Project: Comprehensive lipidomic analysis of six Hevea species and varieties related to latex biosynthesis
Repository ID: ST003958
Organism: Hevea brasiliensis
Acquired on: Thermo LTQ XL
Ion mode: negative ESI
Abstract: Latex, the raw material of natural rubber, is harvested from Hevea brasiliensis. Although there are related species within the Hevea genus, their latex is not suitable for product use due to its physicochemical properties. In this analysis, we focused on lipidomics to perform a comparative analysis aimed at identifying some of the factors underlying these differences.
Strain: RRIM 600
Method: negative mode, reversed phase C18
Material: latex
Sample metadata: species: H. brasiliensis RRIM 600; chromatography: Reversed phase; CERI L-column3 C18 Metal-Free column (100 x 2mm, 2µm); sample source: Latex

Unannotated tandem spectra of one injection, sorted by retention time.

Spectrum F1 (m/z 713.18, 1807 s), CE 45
108.64	124
113.20	130
134.13	135
155.90	141
187.02	169
188.14	140
267.86	137
310.20	138
669.18	389
670.20	186
713.18	999

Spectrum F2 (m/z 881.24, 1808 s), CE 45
112.80	301
113.03	346
118.28	296
135.00	287
141.01	280
155.89	273
252.34	317
258.75	277
301.59	298
309.53	292
362.34	275
432.05	295
440.54	326
521.33	310
557.29	318
688.05	275
831.18	308
881.25	999

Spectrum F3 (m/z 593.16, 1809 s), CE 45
120.81	193
121.94	182
136.42	187
153.78	178
157.13	181
169.85	179
188.89	170
232.00	175
274.33	172
277.60	164
375.65	177
407.76	215
571.87	160
593.16	999

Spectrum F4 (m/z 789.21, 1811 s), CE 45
107.23	107
107.38	112
112.44	125
143.59	104
201.53	101
264.70	108
315.53	130
391.53	114
400.36	118
406.25	117
425.02	107
789.21	999

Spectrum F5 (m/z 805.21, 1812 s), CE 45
103.14	309
105.53	333
105.71	316
146.28	366
151.45	318
193.73	366
217.68	324
272.54	368
282.48	321
311.59	405
472.72	333
566.14	307
618.26	311
733.06	321
752.70	373
762.22	314
776.22	332
805.20	999

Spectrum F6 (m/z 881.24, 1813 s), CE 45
136.88	178
141.76	172
144.07	173
157.24	173
186.20	227
243.28	176
260.48	185
264.56	191
273.28	222
290.30	178
311.01	203
321.35	226
358.91	179
477.12	178
554.41	189
574.37	194
581.04	171
881.24	999

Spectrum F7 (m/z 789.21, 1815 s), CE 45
104.20	102
106.35	95
114.15	104
130.82	116
135.78	133
139.21	140
139.79	104
143.08	95
179.57	119
186.44	129
198.82	106
235.17	101
309.09	104
316.52	112
346.39	105
374.04	113
683.46	123
789.21	999

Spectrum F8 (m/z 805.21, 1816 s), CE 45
105.24	304
125.72	292
160.69	280
177.39	292
178.48	324
220.44	340
308.54	293
318.71	318
336.85	348
404.43	293
437.30	321
457.10	312
518.34	299
591.17	290
626.21	288
671.99	291
752.21	337
805.20	999

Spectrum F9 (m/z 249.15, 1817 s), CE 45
103.33	770
104.68	736
110.78	897
126.68	845
128.39	701
141.48	999
149.72	769
158.27	707
161.59	759
183.16	747
202.23	742
206.81	807

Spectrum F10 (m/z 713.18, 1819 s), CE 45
114.49	140
130.28	146
150.56	138
178.85	160
197.70	150
243.32	175
244.17	137
246.33	141
284.32	143
310.11	140
346.18	161
354.68	160
439.00	177
505.41	142
580.42	153
669.19	370
672.07	146
713.18	999

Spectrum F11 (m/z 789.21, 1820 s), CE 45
123.72	95
154.85	99
163.46	94
178.67	120
181.88	82
181.88	82
184.14	104
190.08	114
192.63	105
223.81	102
252.06	97
385.79	119
396.82	101
548.42	109
789.21	999

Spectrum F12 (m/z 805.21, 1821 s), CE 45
125.89	377
159.77	350
172.86	351
184.33	361
184.93	383
201.74	361
206.85	389
219.17	423
219.34	340
236.02	443
249.61	393
250.28	347
466.09	389
567.15	408
622.07	317
660.89	323
723.73	406
805.20	999

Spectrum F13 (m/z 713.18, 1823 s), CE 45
101.18	155
116.90	161
124.09	167
126.54	169
138.06	171
160.99	170
162.22	152
177.74	182
229.01	160
240.68	160
253.70	156
268.48	144
273.04	166
300.81	183
445.49	153
447.23	179
669.18	290
713.18	999

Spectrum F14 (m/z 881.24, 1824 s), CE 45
145.08	209
145.44	222
154.89	218
156.11	173
177.14	190
189.55	206
191.63	227
197.71	211
199.04	187
206.21	179
233.82	214
336.15	204
352.03	229
518.25	209
520.69	189
742.46	202
742.81	172
881.24	999

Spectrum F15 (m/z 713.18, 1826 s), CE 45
136.26	170
145.77	183
146.20	158
161.66	174
178.93	154
180.73	163
204.58	182
215.97	179
233.98	188
261.86	179
421.26	202
471.56	178
590.00	210
593.40	184
713.18	999

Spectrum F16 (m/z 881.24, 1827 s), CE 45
107.98	224
114.49	221
130.83	223
155.37	205
165.31	204
191.37	199
202.57	210
238.32	229
350.14	198
437.95	200
601.28	225
834.85	198
881.24	999

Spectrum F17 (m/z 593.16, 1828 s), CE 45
105.24	191
128.30	166
137.45	168
139.53	209
144.31	165
241.13	183
284.08	166
289.41	200
322.86	184
371.51	215
374.01	174
397.69	175
593.16	999

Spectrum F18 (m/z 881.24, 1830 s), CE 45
127.42	217
164.10	220
185.52	285
225.57	204
237.50	253
267.64	215
350.16	250
514.66	237
524.06	259
758.09	218
794.85	259
881.24	999

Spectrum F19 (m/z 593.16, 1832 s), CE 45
124.12	174
154.09	195
157.83	175
165.94	176
168.23	194
200.05	195
226.07	200
349.48	182
359.78	191
371.08	192
402.27	186
465.19	186
470.93	204
484.00	227
593.16	999

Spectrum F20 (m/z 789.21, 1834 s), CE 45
100.03	106
126.71	96
127.67	94
175.40	96
186.93	127
205.01	91
224.07	115
258.13	94
510.33	112
548.85	93
767.15	97
775.27	99
789.21	999

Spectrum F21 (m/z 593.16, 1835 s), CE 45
121.66	302
125.15	233
161.91	241
184.03	218
247.46	213
272.29	227
286.30	218
304.54	232
428.29	259
462.59	223
593.16	999

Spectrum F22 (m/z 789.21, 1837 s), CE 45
108.24	134
126.11	121
144.49	137
147.89	133
165.39	124
210.74	134
244.76	124
257.03	138
376.73	129
379.16	140
438.10	130
506.57	119
521.82	133
551.97	121
662.93	132
754.32	122
781.00	142
789.21	999

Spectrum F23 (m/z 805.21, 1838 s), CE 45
109.30	456
114.28	488
117.68	544
119.11	479
123.19	458
188.04	491
204.29	486
231.47	592
241.95	489
247.09	455
258.17	446
362.11	474
417.09	549
418.50	482
567.19	477
610.14	499
698.27	563
805.21	999

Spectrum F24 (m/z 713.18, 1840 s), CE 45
114.37	250
124.50	278
145.91	280
176.93	240
186.66	233
195.09	268
252.30	252
262.75	268
345.63	254
413.90	232
476.45	230
489.13	248
494.68	255
504.12	235
566.03	251
636.89	254
669.19	542
713.18	999

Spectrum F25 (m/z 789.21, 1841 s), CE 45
110.25	111
125.54	122
125.74	106
129.08	107
131.35	105
141.83	112
159.34	104
166.33	101
170.37	120
218.18	109
261.38	115
318.10	113
390.53	107
415.30	101
482.36	114
589.57	124
658.21	108
789.21	999

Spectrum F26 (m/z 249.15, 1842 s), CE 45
102.72	402
108.52	382
131.21	368
139.33	383
155.81	386
195.99	441
218.53	456
219.87	371
249.15	999

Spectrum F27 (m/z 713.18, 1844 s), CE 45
133.53	153
136.88	182
142.12	150
154.81	159
173.86	160
203.27	169
223.84	155
227.68	180
253.59	148
254.05	139
366.94	172
391.03	157
440.75	144
448.81	175
502.02	155
533.22	210
669.20	310
713.18	999

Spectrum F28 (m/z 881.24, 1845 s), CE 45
104.64	247
106.22	219
115.32	210
140.93	230
155.24	220
162.06	223
180.65	243
215.26	228
225.41	229
300.58	245
313.81	244
350.39	249
366.03	213
376.78	256
460.80	210
551.15	235
728.51	216
881.24	999

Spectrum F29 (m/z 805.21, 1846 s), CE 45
104.14	880
112.48	866
115.68	827
142.84	825
142.91	765
154.66	740
158.94	893
197.40	727
198.10	731
198.35	766
212.25	803
286.95	834
295.25	761
315.51	999
336.75	857
491.26	852
650.26	741

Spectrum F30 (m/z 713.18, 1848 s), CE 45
122.52	360
176.65	303
187.44	329
195.14	282
215.37	408
228.68	291
282.73	322
312.34	314
325.07	323
339.06	321
476.54	311
545.36	345
604.29	359
669.19	599
713.19	999

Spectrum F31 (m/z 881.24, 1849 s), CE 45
100.57	195
104.24	196
106.82	199
108.34	243
135.94	206
162.05	260
170.10	201
188.64	215
224.91	196
237.51	220
242.74	254
262.77	283
280.83	211
292.82	259
384.34	229
492.00	266
711.82	231
881.25	999

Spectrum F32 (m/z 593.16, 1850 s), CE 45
112.38	260
139.02	239
139.55	255
192.50	245
224.05	226
243.52	278
273.36	209
296.97	225
320.30	284
490.64	237
590.03	271
593.16	999

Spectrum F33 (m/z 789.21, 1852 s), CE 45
117.57	79
149.51	86
324.23	87
397.41	85
399.83	91
402.99	74
431.60	89
453.98	77
549.14	89
736.72	86
789.21	999

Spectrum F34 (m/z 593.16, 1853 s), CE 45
107.34	227
110.84	203
127.31	221
141.35	224
141.86	205
155.94	225
200.74	280
234.46	191
247.84	244
274.69	240
311.68	210
335.47	229
370.18	197
518.82	234
535.57	227
548.13	236
593.16	999

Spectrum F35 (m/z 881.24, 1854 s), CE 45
105.48	323
137.10	319
166.11	289
185.76	353
191.28	342
234.77	353
244.54	420
251.77	432
254.06	307
298.44	368
362.16	316
363.29	335
381.47	316
398.23	333
580.96	338
661.16	291
848.04	306
881.24	999

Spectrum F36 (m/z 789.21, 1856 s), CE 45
128.62	101
176.84	102
179.99	133
197.11	93
201.94	103
217.02	110
281.97	101
304.65	118
479.94	108
652.23	105
789.21	999

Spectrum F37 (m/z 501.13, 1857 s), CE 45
100.07	157
108.60	162
116.03	180
117.45	175
150.53	193
185.67	178
213.59	176
229.79	179
234.76	231
239.29	159
280.23	177
286.43	180
319.56	177
343.91	180
416.51	151
501.13	999

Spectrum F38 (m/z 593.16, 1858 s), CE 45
100.08	160
108.84	192
114.77	154
130.74	209
200.11	187
220.13	161
231.86	195
241.91	174
244.13	167
296.25	182
383.98	170
398.21	186
473.64	175
493.47	188
593.16	999

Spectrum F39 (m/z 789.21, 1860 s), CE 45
100.52	109
114.70	100
139.95	100
141.64	125
150.72	132
151.12	116
188.21	124
206.24	119
300.32	117
352.13	110
363.15	117
516.82	107
520.16	114
556.77	103
589.15	99
591.21	101
735.54	104
789.21	999

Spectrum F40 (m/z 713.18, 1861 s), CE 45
108.54	224
111.59	327
112.57	240
169.11	226
171.41	326
173.05	248
183.20	246
241.57	242
260.30	287
281.12	335
309.84	238
343.48	228
456.45	268
476.35	259
664.26	255
672.45	302
699.45	229
713.18	999

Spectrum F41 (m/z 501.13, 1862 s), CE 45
105.33	234
109.87	333
132.80	289
152.38	249
155.25	251
165.12	251
187.12	325
221.80	265
290.23	276
293.93	281
294.86	288
317.38	268
322.62	251
421.54	314
422.19	262
427.51	310
501.13	999

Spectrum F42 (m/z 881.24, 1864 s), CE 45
106.07	292
110.43	280
146.20	307
147.04	286
174.73	270
318.52	264
318.90	270
389.45	295
405.60	285
633.03	250
881.24	999

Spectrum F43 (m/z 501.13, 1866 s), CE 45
105.66	201
127.31	177
137.41	174
163.78	165
181.93	159
209.84	177
233.93	195
266.60	156
270.50	187
347.86	168
493.96	181
501.13	999

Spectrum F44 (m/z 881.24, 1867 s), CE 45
104.11	250
116.56	258
124.06	297
131.29	251
153.30	258
181.76	305
182.35	273
226.41	275
232.88	284
276.67	336
356.33	310
365.84	370
410.42	264
485.91	295
524.82	281
871.84	294
881.24	999

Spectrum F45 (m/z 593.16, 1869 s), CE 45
100.37	237
119.14	322
135.15	240
150.37	252
175.66	266
240.38	314
339.27	232
380.36	230
524.65	278
593.16	999

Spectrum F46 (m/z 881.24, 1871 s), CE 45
102.98	278
114.86	288
132.72	325
136.95	300
141.73	278
146.40	281
154.55	283
159.71	290
161.04	405
167.21	296
222.98	287
330.83	321
361.70	292
424.99	281
510.53	301
515.36	307
781.57	294
881.24	999

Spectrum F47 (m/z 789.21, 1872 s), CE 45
104.05	127
130.16	134
184.08	170
227.43	134
229.38	122
247.23	146
274.98	143
285.65	162
353.45	137
366.86	128
380.70	129
394.51	184
396.70	130
789.21	999

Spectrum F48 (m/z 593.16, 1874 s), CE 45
109.20	301
112.70	323
126.18	300
126.42	285
138.09	299
171.91	262
195.67	269
198.55	315
211.96	297
287.29	308
316.09	307
340.30	304
346.99	323
353.53	293
381.88	298
384.79	282
555.33	301
593.16	999

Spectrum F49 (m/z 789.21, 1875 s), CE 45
101.08	155
102.68	171
105.61	161
112.08	168
134.52	160
141.78	159
167.45	164
168.54	161
180.43	201
189.10	177
215.21	158
244.47	166
293.65	168
458.22	180
488.75	191
566.50	174
575.57	164
789.21	999

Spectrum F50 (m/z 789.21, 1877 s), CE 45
104.78	179
105.90	170
110.91	170
128.92	169
150.20	162
150.77	188
183.34	170
244.00	155
289.45	159
290.95	175
302.96	156
359.84	172
519.98	164
521.21	173
535.22	183
544.77	198
683.71	173
789.21	999

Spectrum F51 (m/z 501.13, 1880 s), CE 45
104.67	282
122.60	292
123.42	261
136.63	266
174.71	312
184.19	316
200.38	283
238.15	302
285.23	342
456.88	310
476.15	314
483.46	282
501.13	999

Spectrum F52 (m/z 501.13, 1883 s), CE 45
100.98	311
102.52	338
109.47	301
119.29	286
119.30	286
119.41	294
190.70	322
241.44	306
282.93	292
320.93	289
325.91	302
342.41	331
409.58	297
420.79	323
478.93	358
501.13	999

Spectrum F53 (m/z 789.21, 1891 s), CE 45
107.84	440
113.16	408
116.03	424
131.30	410
186.39	404
191.17	495
193.73	503
204.82	397
245.68	535
253.80	405
259.94	499
277.46	438
278.29	387
289.37	411
344.79	473
514.43	439
710.95	423
789.21	999

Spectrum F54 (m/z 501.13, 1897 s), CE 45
101.41	358
108.96	320
125.68	342
152.96	302
156.87	386
161.08	320
163.45	376
203.34	361
269.12	340
307.22	354
333.21	347
428.92	348
434.92	354
458.73	390
459.43	414
501.14	999

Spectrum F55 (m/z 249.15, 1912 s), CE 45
104.27	999
110.46	836
142.81	798
148.72	923
168.88	751
196.21	837

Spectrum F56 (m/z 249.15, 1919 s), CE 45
116.16	686
119.82	628
122.64	637
142.38	551
180.50	612
202.09	665
232.33	678
249.15	999

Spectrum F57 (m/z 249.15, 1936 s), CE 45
100.47	575
103.25	595
120.07	999
122.91	731
124.29	536
128.42	632
169.83	569
206.82	775
213.61	718
230.36	607

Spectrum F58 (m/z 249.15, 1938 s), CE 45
104.16	580
113.87	999
114.66	629
123.53	619
126.68	709
130.98	659
132.25	739
133.25	622
133.80	649
138.89	569
139.72	806
148.62	675
162.83	645
166.48	581
180.64	592
182.01	639

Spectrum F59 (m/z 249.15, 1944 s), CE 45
100.65	619
108.91	533
115.89	588
148.36	761
157.03	596
157.89	521
166.56	529
170.12	472
173.19	545
201.54	681
212.80	655
218.72	596
241.50	592
249.15	999

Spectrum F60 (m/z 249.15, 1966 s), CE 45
102.38	760
106.56	888
127.58	795
130.44	982
135.49	763
148.46	999
154.25	864
161.27	898
164.93	778
217.28	837
223.56	851
237.46	772

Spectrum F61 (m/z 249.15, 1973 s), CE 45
100.37	822
110.86	854
127.09	827
131.77	984
167.52	752
175.95	735
185.58	999
222.56	835
226.11	908
242.89	919

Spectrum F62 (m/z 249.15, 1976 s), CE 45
102.22	447
108.86	701
111.89	487
115.40	506
125.85	492
132.09	474
137.38	561
140.17	504
142.21	424
152.85	455
166.36	470
175.79	509
189.01	567
239.95	452
249.15	999

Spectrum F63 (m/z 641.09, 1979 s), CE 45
108.52	782
157.72	922
162.57	963
178.79	738
206.83	999
212.83	741
229.43	782
235.71	710
290.69	733
299.64	856
451.66	828
520.12	761
543.07	760
562.44	745
629.40	771

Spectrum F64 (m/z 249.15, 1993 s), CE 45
105.91	877
117.03	941
123.91	956
136.34	969
193.17	999

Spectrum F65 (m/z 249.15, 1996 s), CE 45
100.94	719
105.95	597
107.37	668
129.93	636
152.48	642
165.27	710
172.08	766
199.63	710
249.15	999

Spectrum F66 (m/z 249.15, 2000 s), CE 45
104.24	884
107.17	689
111.33	667
147.14	761
157.27	826
178.63	659
182.79	832
205.16	888
215.02	788
225.28	999

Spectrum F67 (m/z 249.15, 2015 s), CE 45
106.37	731
127.40	738
136.19	830
156.00	957
172.39	692
174.49	999
175.32	819

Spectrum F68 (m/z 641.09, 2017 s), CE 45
113.48	871
123.02	840
135.77	920
139.16	831
147.48	940
187.50	982
201.31	749
232.32	855
238.18	898
251.70	999
274.83	818
421.56	839
426.00	814
445.86	824
453.23	779
475.42	762
518.37	981
596.37	890

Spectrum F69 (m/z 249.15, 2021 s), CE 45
104.64	885
108.80	846
115.93	913
190.03	999
194.67	814
202.94	798
242.19	880
246.53	787

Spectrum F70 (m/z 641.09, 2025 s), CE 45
105.55	822
112.75	745
128.07	797
133.01	665
147.58	643
147.59	626
157.73	767
161.61	719
181.05	822
221.33	832
296.86	804
306.38	784
315.21	683
381.05	999
421.42	776
471.29	954
627.28	754

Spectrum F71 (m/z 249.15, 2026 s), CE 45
100.11	766
101.87	890
113.79	709
132.60	852
133.74	750
146.32	804
166.52	925
172.34	897
184.08	844
184.46	880
210.43	999
213.91	920

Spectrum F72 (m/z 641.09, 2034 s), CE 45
101.54	999
103.26	801
113.23	761
116.30	981
123.12	966
144.11	827
152.87	804
159.97	901
182.02	877
211.13	944
228.56	817
237.36	824
462.89	799
492.00	923

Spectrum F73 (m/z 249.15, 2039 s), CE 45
103.75	781
104.24	822
107.17	822
114.71	780
117.37	803
123.57	739
145.24	723
162.61	659
170.85	792
176.36	788
179.18	999
215.26	728

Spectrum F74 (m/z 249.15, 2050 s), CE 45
110.66	859
120.44	999
229.70	959
234.46	939
